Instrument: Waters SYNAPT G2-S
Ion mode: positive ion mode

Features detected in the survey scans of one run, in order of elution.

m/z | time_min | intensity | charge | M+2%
525.3148 | 7.53 | 6.4e3 | - | -
427.3194 | 7.53 | 6.0e3 | - | -
355.2633 | 7.60 | 5.1e6 | 1 | -
373.2730 | 7.60 | 1.3e6 | 1 | -
431.2757 | 7.60 | 1.0e6 | 1 | -
128.0623 | 7.60 | 7.6e4 | - | -
239.1796 | 7.60 | 6.3e4 | - | -
213.1637 | 7.60 | 5.8e4 | - | -
141.0701 | 7.60 | 5.5e4 | - | -
245.1537 | 7.60 | 4.8e4 | - | -
199.1482 | 7.60 | 4.3e4 | - | -
159.1170 | 7.60 | 3.9e4 | - | -
145.1013 | 7.60 | 3.5e4 | - | -
185.1324 | 7.60 | 3.2e4 | - | -
247.1690 | 7.60 | 3.1e4 | - | -
115.0545 | 7.60 | 3.1e4 | - | -
227.1796 | 7.60 | 3.0e4 | - | -
241.1952 | 7.60 | 2.8e4 | - | -
273.1846 | 7.60 | 2.8e4 | - | -
157.1013 | 7.60 | 2.7e4 | - | -
142.0773 | 7.60 | 2.6e4 | - | -
211.1480 | 7.60 | 2.6e4 | - | -
255.2103 | 7.60 | 2.5e4 | - | -
259.1691 | 7.60 | 2.5e4 | - | -
129.0691 | 7.60 | 2.3e4 | - | -
171.1167 | 7.60 | 2.3e4 | - | -
168.0811 | 7.60 | 2.2e4 | - | -
143.0852 | 7.60 | 1.9e4 | - | -
225.1634 | 7.60 | 1.8e4 | - | -
254.2018 | 7.60 | 1.6e4 | - | -
131.0856 | 7.60 | 1.5e4 | - | -
237.1636 | 7.60 | 1.4e4 | - | -
173.1324 | 7.60 | 1.3e4 | - | -
215.1794 | 7.60 | 1.3e4 | - | -
156.0926 | 7.60 | 1.3e4 | - | -
287.2000 | 7.60 | 1.2e4 | - | -
201.1636 | 7.60 | 1.1e4 | - | -
187.1481 | 7.60 | 1.0e4 | - | -
147.1170 | 7.60 | 1.0e4 | - | -
542.2501 | 7.60 | 9.8e3 | 1 | -
